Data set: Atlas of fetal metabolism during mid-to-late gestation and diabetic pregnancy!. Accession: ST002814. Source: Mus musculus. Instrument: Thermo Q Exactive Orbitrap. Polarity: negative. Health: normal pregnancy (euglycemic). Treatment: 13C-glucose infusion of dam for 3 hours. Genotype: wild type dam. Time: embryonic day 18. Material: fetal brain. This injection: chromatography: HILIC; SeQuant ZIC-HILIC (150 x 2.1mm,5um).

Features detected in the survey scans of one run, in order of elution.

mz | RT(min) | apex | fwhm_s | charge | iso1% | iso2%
379.0864 | 8.24 | 3.2e4 | 18 | - | - | -
516.1531 | 8.24 | 2.9e4 | 15 | - | - | -
343.1159 | 8.24 | 2.5e4 | 15 | - | - | -
129.0337 | 8.24 | 2.3e4 | 25 | - | - | -
558.0609 | 8.29 | 1.2e5 | 18 | - | - | -
274.1031 | 8.29 | 1.0e5 | 18 | - | - | -
305.0458 | 8.29 | 9.6e4 | 12 | - | - | -
341.1069 | 8.29 | 9.1e4 | 28 | - | - | -
307.0526 | 8.29 | 8.3e4 | 12 | - | - | -
478.0874 | 8.29 | 7.1e4 | 15 | - | - | -
549.0969 | 8.29 | 4.9e4 | 18 | - | - | -
162.0212 | 8.29 | 4.9e4 | 18 | - | - | -
659.1102 | 8.29 | 4.4e4 | 12 | - | - | -
190.9881 | 8.29 | 3.6e4 | 28 | - | - | -
275.1062 | 8.29 | 3.4e4 | 16 | - | - | -
445.0493 | 8.29 | 3.4e4 | 12 | - | - | -
155.0136 | 8.29 | 2.9e4 | 15 | - | - | -
533.1325 | 8.29 | 2.3e4 | 12 | - | - | -
203.0656 | 8.34 | 8.1e4 | 22 | - | - | -
346.0289 | 8.34 | 8.1e4 | 12 | - | - | -
193.0218 | 8.34 | 7.8e4 | 25 | - | - | -
192.9865 | 8.34 | 6.4e4 | 16 | - | - | -
409.0408 | 8.34 | 5.6e4 | 12 | - | - | -
194.0108 | 8.34 | 4.7e4 | 19 | - | - | -
248.9822 | 8.34 | 3.9e4 | 16 | - | - | -
191.0468 | 8.34 | 3.6e4 | 28 | - | - | -
206.0111 | 8.34 | 3.6e4 | 19 | - | - | -
345.0244 | 8.34 | 3.3e4 | 12 | - | - | -
130.9969 | 8.34 | 3.1e4 | 31 | - | - | -
498.1005 | 8.34 | 3.0e4 | 12 | - | - | -
147.0070 | 8.34 | 2.7e4 | 34 | - | - | -
152.9788 | 8.34 | 2.3e4 | 12 | - | - | -
247.0474 | 8.34 | 2.1e4 | 16 | - | - | -
131.0216 | 8.34 | 1.7e4 | 31 | - | - | -
131.0695 | 8.34 | 1.5e4 | 22 | - | - | -
495.0394 | 8.39 | 1.6e5 | 16 | - | - | -
366.0414 | 8.39 | 1.5e5 | 19 | - | - | -
229.0814 | 8.39 | 1.0e5 | 19 | - | - | -
498.0736 | 8.39 | 7.4e4 | 13 | - | - | -
224.0218 | 8.39 | 6.0e4 | 22 | - | - | -
150.9927 | 8.39 | 4.9e4 | 16 | - | - | -
427.0507 | 8.39 | 4.7e4 | 19 | - | - | -
355.0501 | 8.39 | 2.9e4 | 15 | - | - | -
328.0437 | 8.39 | 2.4e4 | 12 | - | - | -
74.9921 | 8.39 | 2.4e4 | 59 | - | - | -
144.0046 | 8.39 | 2.3e4 | 15 | - | - | -
390.9788 | 8.39 | 2.1e4 | 16 | - | - | -
258.0369 | 8.44 | 1.8e5 | 22 | - | - | -
628.0532 | 8.44 | 1.3e5 | 16 | 1 | 27 | -
192.0163 | 8.44 | 1.2e5 | 19 | - | - | -
345.0086 | 8.44 | 5.8e4 | 12 | - | - | -
326.0366 | 8.44 | 4.6e4 | 19 | - | - | -
362.0299 | 8.44 | 4.5e4 | 16 | - | - | -
147.0218 | 8.44 | 4.3e4 | 19 | - | - | -
317.1086 | 8.44 | 3.7e4 | 19 | - | - | -
313.0022 | 8.44 | 3.5e4 | 34 | - | - | -
184.9664 | 8.44 | 3.4e4 | 16 | - | - | -
789.1355 | 8.44 | 3.2e4 | 16 | - | - | -
146.9807 | 8.44 | 3.1e4 | 22 | - | - | -
166.0495 | 8.44 | 2.5e4 | 40 | - | - | -
105.9342 | 8.44 | 2.3e4 | 53 | - | - | -
159.0646 | 8.44 | 2.1e4 | 41 | - | - | -
129.0014 | 8.44 | 2.0e4 | 25 | - | - | -
156.1010 | 8.44 | 2.0e4 | 44 | - | - | -
205.1581 | 8.44 | 1.9e4 | 37 | - | - | -
448.0017 | 8.49 | 1.5e5 | 16 | - | - | -
298.0221 | 8.49 | 1.4e5 | 25 | - | - | -
171.0394 | 8.49 | 1.4e5 | 19 | - | - | -
304.0366 | 8.49 | 1.1e5 | 12 | 2 | 45 | -
637.0541 | 8.49 | 1.1e5 | 12 | - | - | -
316.0324 | 8.49 | 1.1e5 | 19 | - | - | -
750.0544 | 8.49 | 8.1e4 | 12 | - | - | -
189.0499 | 8.49 | 7.2e4 | 19 | - | - | -
598.0323 | 8.49 | 5.5e4 | 12 | - | - | -
319.0415 | 8.49 | 5.3e4 | 16 | - | - | -
166.0127 | 8.49 | 5.2e4 | 22 | - | - | -
616.1461 | 8.49 | 4.8e4 | 16 | - | - | -
305.0400 | 8.49 | 4.1e4 | 12 | - | - | -
120.9790 | 8.49 | 3.7e4 | 12 | - | - | -
191.9955 | 8.49 | 2.9e4 | 16 | - | - | -
178.0703 | 8.49 | 2.1e4 | 12 | - | - | -
385.0502 | 8.49 | 2.0e4 | 16 | - | - | -
134.9593 | 8.49 | 1.8e4 | 37 | - | - | -
464.0449 | 8.55 | 1.5e5 | 16 | - | - | -
853.0469 | 8.55 | 1.2e5 | 12 | - | - | -
430.0331 | 8.55 | 1.1e5 | 19 | - | - | -
447.9883 | 8.55 | 8.9e4 | 19 | - | - | -
589.0212 | 8.55 | 8.2e4 | 13 | - | - | -
212.5057 | 8.55 | 7.9e4 | 19 | - | - | -
305.5419 | 8.55 | 7.7e4 | 16 | - | - | -
131.0242 | 8.55 | 6.7e4 | 22 | - | - | -
503.9966 | 8.55 | 6.6e4 | 19 | - | - | -
117.0317 | 8.55 | 6.1e4 | 16 | - | - | -
80.9635 | 8.55 | 6.1e4 | 34 | - | - | -
171.9989 | 8.55 | 5.9e4 | 16 | - | - | -
74.0312 | 8.55 | 5.8e4 | 16 | - | - | -
400.0532 | 8.55 | 4.5e4 | 16 | - | - | -
364.0254 | 8.55 | 4.4e4 | 12 | - | - | -
339.0551 | 8.55 | 4.2e4 | 22 | - | - | -
100.0103 | 8.55 | 4.0e4 | 16 | - | - | -
